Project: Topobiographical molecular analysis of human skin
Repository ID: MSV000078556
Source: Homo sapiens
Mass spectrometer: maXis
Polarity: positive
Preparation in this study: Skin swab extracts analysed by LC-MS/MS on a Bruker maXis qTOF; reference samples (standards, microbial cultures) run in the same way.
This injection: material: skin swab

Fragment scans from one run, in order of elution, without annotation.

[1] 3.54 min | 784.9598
133.0854 (26), 144.0758 (5), 177.1103 (13), 199.0934 (4), 221.1354 (5), 261.1318 (5), 305.1568 (6), 349.1809 (9), 393.2129 (8), 437.2348 (8), 481.2599 (11), 507.2796 (4), 525.2883 (4), 569.3121 (6), 743.3970 (4), 743.9101 (4), 765.4311 (4), 773.9656 (6), 782.4742 (49), 782.9766 (61), 783.2432 (7), 784.9518 (100)

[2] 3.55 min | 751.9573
111.0420 (5), 133.0843 (13), 134.0892 (3), 155.0713 (3), 175.0961 (3), 177.1118 (6), 221.1382 (5), 239.1450 (4), 261.1291 (3), 283.1783 (3), 287.1467 (3), 337.1075 (3), 371.2322 (3), 437.2357 (6), 481.2602 (3), 525.2914 (5), 613.3405 (3), 743.4367 (7), 743.9393 (5), 744.4400 (3), 748.9032 (5), 751.9479 (100)

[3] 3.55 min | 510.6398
133.0851 (97), 177.1118 (43), 195.1189 (21), 199.0969 (20), 221.1369 (37), 239.1483 (33), 283.1744 (35), 287.1506 (29), 327.2007 (31), 331.1726 (20), 371.2267 (24), 415.2525 (38), 437.2411 (21), 459.2807 (29), 479.2501 (19), 481.2549 (28), 495.9561 (24), 502.2997 (25), 503.2852 (100), 507.3070 (53), 507.9743 (32), 508.9570 (66)

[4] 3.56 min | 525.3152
133.0848 (96), 177.1104 (65), 239.1470 (26), 283.1747 (36), 327.1994 (31), 331.1725 (24), 349.1858 (23), 371.2260 (30), 437.2300 (28), 459.2775 (23), 481.2589 (52), 503.3045 (28), 511.3000 (25), 516.3105 (69), 517.9589 (78), 518.2941 (63), 518.6294 (44), 521.9838 (52), 522.3179 (57), 522.6526 (23), 523.2814 (40), 523.6343 (100)

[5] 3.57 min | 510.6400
113.0599 (11), 133.0848 (100), 155.0690 (11), 177.1111 (38), 195.1225 (23), 221.1385 (21), 239.1486 (22), 243.1204 (12), 265.1657 (12), 283.1735 (23), 287.1465 (15), 327.1987 (21), 328.1992 (9), 358.2066 (10), 371.2274 (28), 415.2509 (22), 459.2776 (22), 495.9575 (12), 496.2906 (11), 503.2977 (22), 504.3084 (9), 507.2950 (9)

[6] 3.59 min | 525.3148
111.0427 (8), 133.0852 (54), 177.1106 (38), 195.1209 (13), 221.1393 (13), 239.1495 (8), 283.1747 (10), 327.1996 (11), 371.2235 (12), 393.2106 (7), 415.2527 (11), 459.2773 (10), 503.2990 (12), 516.3089 (18), 517.9608 (12), 518.2962 (9), 521.9867 (14), 522.3191 (15), 522.6559 (11), 523.2795 (15), 523.6356 (30), 525.3076 (100)

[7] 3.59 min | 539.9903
133.0850 (41), 177.1114 (28), 221.1367 (13), 243.1196 (10), 283.1722 (16), 327.1985 (11), 371.2278 (11), 393.2060 (18), 415.2527 (14), 481.2612 (11), 525.2903 (13), 530.9846 (32), 531.3249 (32), 531.6531 (21), 532.6348 (44), 532.9672 (21), 533.3062 (14), 536.6635 (31), 536.9910 (21), 537.3274 (19), 537.9552 (16), 538.3097 (100)

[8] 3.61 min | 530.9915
133.0855 (95), 177.1118 (45), 195.1215 (28), 283.1774 (22), 287.1483 (26), 349.1846 (31), 371.2279 (28), 393.2071 (29), 415.2491 (35), 437.2351 (29), 459.2741 (25), 481.2620 (36), 503.3001 (29), 517.9573 (24), 522.6564 (23), 523.6370 (27), 523.9626 (31), 524.2852 (30), 525.2983 (100), 525.6360 (61), 525.9683 (24), 526.2870 (37)

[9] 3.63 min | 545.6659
133.0845 (57), 177.1102 (30), 221.1385 (23), 239.1483 (29), 393.2120 (28), 415.2550 (19), 437.2349 (20), 438.9207 (18), 481.2621 (32), 525.2914 (23), 531.3177 (26), 532.6402 (18), 532.9683 (24), 538.3122 (38), 538.6421 (28), 538.9816 (24), 539.9783 (71), 540.3078 (31), 540.6486 (24), 540.9816 (23), 543.9866 (51), 545.6581 (100)

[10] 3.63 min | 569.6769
133.0854 (54), 137.0592 (21), 177.1101 (36), 239.1490 (21), 327.1977 (22), 371.2285 (21), 415.2486 (26), 459.2793 (32), 481.2663 (16), 503.3083 (17), 525.2875 (19), 560.6710 (23), 561.0046 (15), 561.9917 (20), 562.3196 (23), 566.0068 (38), 566.3486 (53), 566.6790 (31), 567.3124 (54), 567.6605 (89), 567.9944 (61), 569.6713 (100)

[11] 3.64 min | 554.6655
133.0846 (43), 177.1111 (25), 221.1370 (11), 239.1475 (7), 283.1704 (12), 309.1888 (8), 327.1993 (10), 371.2251 (10), 375.1964 (9), 415.2531 (10), 459.2783 (7), 503.3057 (12), 545.6617 (11), 545.9933 (10), 546.3290 (17), 547.3167 (14), 547.6462 (13), 551.3347 (26), 551.6686 (18), 552.0013 (9), 552.9850 (36), 554.6599 (100)

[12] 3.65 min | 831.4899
133.0838 (16), 177.1099 (14), 221.1368 (8), 243.1263 (11), 261.1281 (10), 349.1862 (8), 393.2126 (13), 459.2701 (8), 463.2574 (7), 481.2577 (9), 525.2851 (20), 559.3419 (9), 601.3439 (9), 613.3419 (13), 657.3591 (8), 745.4156 (9), 789.4536 (8), 827.0109 (7), 827.5024 (14), 828.9772 (100), 829.4793 (74), 829.9799 (32)

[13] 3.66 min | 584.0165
133.0852 (64), 155.0694 (24), 177.1106 (47), 221.1380 (17), 327.2014 (20), 371.2258 (34), 375.1954 (20), 459.2750 (23), 503.3065 (21), 547.3370 (19), 569.3188 (39), 570.3143 (17), 575.0117 (58), 575.3411 (34), 576.0134 (25), 576.6609 (37), 576.9949 (19), 580.6827 (64), 581.0190 (100), 581.3567 (70), 581.9858 (30), 582.3360 (72)

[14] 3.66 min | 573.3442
133.0853 (62), 177.1097 (25), 195.1200 (21), 437.2341 (47), 481.2580 (31), 525.2886 (30), 560.3376 (22), 561.9882 (23), 562.3278 (27), 566.0087 (56), 566.3470 (45), 566.6754 (23), 567.6614 (65), 567.9977 (80), 568.3275 (51), 569.3184 (58), 569.6588 (53), 569.9963 (42), 570.3361 (22), 570.6674 (22), 571.6876 (47), 573.3365 (100)

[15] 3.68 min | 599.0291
111.0421 (12), 133.0838 (34), 134.0864 (12), 137.0571 (14), 177.1095 (17), 283.1705 (14), 327.2018 (14), 415.2545 (17), 437.2443 (18), 503.3056 (13), 525.2898 (16), 547.3171 (18), 569.3087 (20), 589.6885 (21), 591.3372 (24), 595.3611 (34), 595.6920 (33), 596.0275 (14), 596.3611 (19), 596.6560 (16), 597.0114 (100), 597.3489 (65)

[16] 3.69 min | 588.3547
133.0860 (100), 349.1807 (27), 393.2075 (36), 437.2313 (28), 481.2599 (69), 525.2872 (57), 569.3173 (51), 575.3451 (35), 575.6800 (30), 580.6865 (61), 581.0219 (28), 581.3537 (35), 582.3387 (83), 582.6746 (55), 583.0006 (78), 583.5685 (25), 583.9969 (44), 584.3334 (60), 585.0045 (33), 586.0615 (24), 586.3654 (56), 586.7015 (68)

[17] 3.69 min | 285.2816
95.0825 (42), 100.0752 (42), 103.0756 (87), 104.0783 (48), 109.0633 (66), 115.0738 (72), 117.0922 (64), 125.0949 (64), 139.1083 (75), 153.1277 (83), 167.1440 (47), 177.1657 (58), 187.1684 (53), 191.1794 (45), 214.1234 (42), 215.1999 (97), 247.0911 (45), 247.2427 (100), 265.1497 (53), 265.2510 (66), 279.1037 (42), 283.1567 (75)

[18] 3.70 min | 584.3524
133.0843 (100), 177.1111 (44), 195.1239 (17), 221.1360 (33), 239.1449 (35), 283.1739 (16), 309.1914 (22), 343.1970 (24), 371.2245 (27), 415.2497 (19), 481.2650 (16), 503.3038 (33), 504.2968 (24), 525.2936 (26), 547.3257 (25), 570.3121 (18), 581.0285 (21), 581.3596 (20), 581.6849 (16), 581.9781 (17), 582.3375 (50), 582.6658 (42)

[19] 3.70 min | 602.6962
133.0854 (50), 177.1113 (27), 261.1252 (42), 265.1718 (27), 283.1778 (29), 437.2344 (34), 525.2888 (47), 526.2900 (35), 569.3141 (41), 590.0168 (36), 591.6766 (33), 595.3638 (66), 595.6981 (37), 596.0367 (30), 597.0109 (70), 597.3479 (100), 597.6814 (28), 598.3481 (26), 598.6743 (37), 599.0099 (38), 599.3531 (30), 601.0321 (82)

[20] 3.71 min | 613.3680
124.0798 (41), 133.0839 (72), 177.1108 (51), 283.1672 (27), 305.1585 (23), 349.1829 (25), 415.2531 (23), 437.2307 (35), 459.2770 (26), 481.2642 (26), 525.2881 (24), 569.3133 (26), 604.3550 (32), 604.6936 (57), 605.0401 (22), 606.0275 (24), 610.0386 (90), 610.3683 (57), 610.7042 (72), 611.0283 (28), 611.3300 (55), 611.6859 (100)

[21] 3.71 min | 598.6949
133.0843 (100), 137.0601 (27), 177.1115 (25), 283.1724 (32), 349.1778 (24), 393.2091 (64), 393.2425 (29), 439.2440 (24), 459.2746 (23), 485.2954 (26), 547.3255 (24), 569.3227 (32), 590.0179 (27), 591.3336 (24), 595.2511 (32), 595.3585 (46), 595.6948 (38), 595.8033 (34), 596.0325 (52), 596.3539 (27), 596.6537 (26), 597.0060 (90)

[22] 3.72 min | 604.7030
133.0844 (86), 177.1134 (85), 349.1834 (28), 437.2352 (36), 463.2602 (28), 481.2654 (49), 482.2746 (29), 525.2874 (33), 589.6740 (31), 590.0280 (52), 591.6807 (41), 593.3181 (32), 597.0112 (38), 597.6665 (38), 599.0244 (46), 599.3302 (45), 599.8546 (31), 600.0742 (37), 600.3397 (37), 602.3262 (35), 602.6867 (100), 603.0179 (65)

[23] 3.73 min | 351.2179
149.0939 (13), 161.0573 (15), 173.0950 (15), 181.0829 (25), 191.1409 (12), 193.1278 (13), 211.1258 (25), 215.1458 (13), 233.1929 (12), 237.1319 (12), 247.1145 (15), 267.1476 (14), 277.1772 (14), 290.1823 (13), 291.1653 (13), 299.1613 (13), 308.2002 (12), 315.1901 (18), 321.2034 (12), 333.2982 (15), 349.1612 (20), 349.1978 (100)

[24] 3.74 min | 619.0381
133.0868 (25), 177.1091 (28), 178.1119 (21), 415.2457 (16), 481.2648 (18), 569.3107 (31), 606.0186 (30), 610.3640 (28), 610.7012 (21), 611.3394 (17), 611.6870 (17), 612.0299 (25), 612.3262 (27), 612.3469 (21), 612.6957 (30), 613.3606 (26), 613.6892 (34), 615.7120 (20), 616.3801 (26), 616.8529 (27), 617.3657 (50), 619.0337 (100)

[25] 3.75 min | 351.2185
103.0828 (12), 107.0833 (12), 133.1005 (12), 143.0962 (13), 153.0933 (13), 154.0948 (12), 163.1076 (15), 182.1484 (13), 183.1291 (12), 201.0938 (12), 211.1338 (23), 212.1324 (13), 213.1152 (13), 217.0485 (12), 235.1004 (13), 254.1491 (15), 283.2677 (13), 285.2722 (14), 314.1624 (13), 334.2099 (13), 335.1301 (14), 349.1946 (100)

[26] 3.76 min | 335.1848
109.0633 (15), 115.0589 (14), 120.0793 (24), 121.0835 (12), 143.0867 (12), 149.0599 (12), 150.0587 (15), 199.0101 (15), 219.1738 (19), 251.1375 (13), 268.1495 (18), 273.1012 (16), 280.1976 (15), 289.1875 (13), 295.0901 (13), 300.0905 (13), 317.2074 (16), 319.3568 (16), 324.0353 (15), 331.2145 (13), 333.1653 (13), 335.1804 (100)

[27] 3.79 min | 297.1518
113.0947 (9), 125.0601 (8), 136.0735 (8), 137.1284 (9), 139.1074 (10), 199.0704 (9), 209.1176 (21), 211.0743 (19), 222.0801 (9), 223.0750 (24), 237.0882 (27), 239.2340 (18), 246.1560 (11), 257.2475 (100), 258.2461 (19), 261.1345 (9), 263.1681 (12), 275.2610 (24), 279.1378 (42), 280.1388 (14), 295.1867 (15), 297.1496 (72)

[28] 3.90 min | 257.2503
98.1081 (9), 105.0325 (26), 109.0966 (9), 111.0804 (12), 113.0567 (11), 117.0895 (15), 124.1170 (10), 131.1104 (11), 149.1291 (12), 157.0981 (10), 163.0750 (65), 164.0780 (11), 167.1416 (12), 173.1501 (9), 188.1731 (10), 215.0147 (10), 215.1936 (12), 216.1912 (9), 219.2017 (20), 223.0442 (10), 233.2097 (9), 257.2465 (100)

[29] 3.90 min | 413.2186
97.0632 (9), 137.0936 (8), 139.0372 (7), 143.1153 (9), 145.1010 (7), 150.0496 (8), 153.0576 (8), 167.0707 (8), 181.0593 (8), 191.1025 (13), 195.0613 (8), 195.1030 (9), 197.0601 (8), 221.0533 (9), 257.1564 (8), 281.1770 (8), 336.2048 (11), 337.9898 (8), 356.8316 (8), 379.2480 (8), 411.1943 (9), 413.2127 (100)

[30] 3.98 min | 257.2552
93.0721 (6), 95.0864 (5), 101.0882 (6), 105.0330 (30), 105.0665 (4), 107.0854 (5), 131.1034 (5), 132.1069 (6), 139.1068 (7), 145.1238 (4), 149.0843 (4), 152.1072 (6), 154.1320 (5), 159.1355 (5), 163.0750 (100), 163.1472 (8), 164.0802 (11), 193.1252 (8), 198.0354 (6), 215.2014 (7), 239.1325 (9), 242.0312 (6)
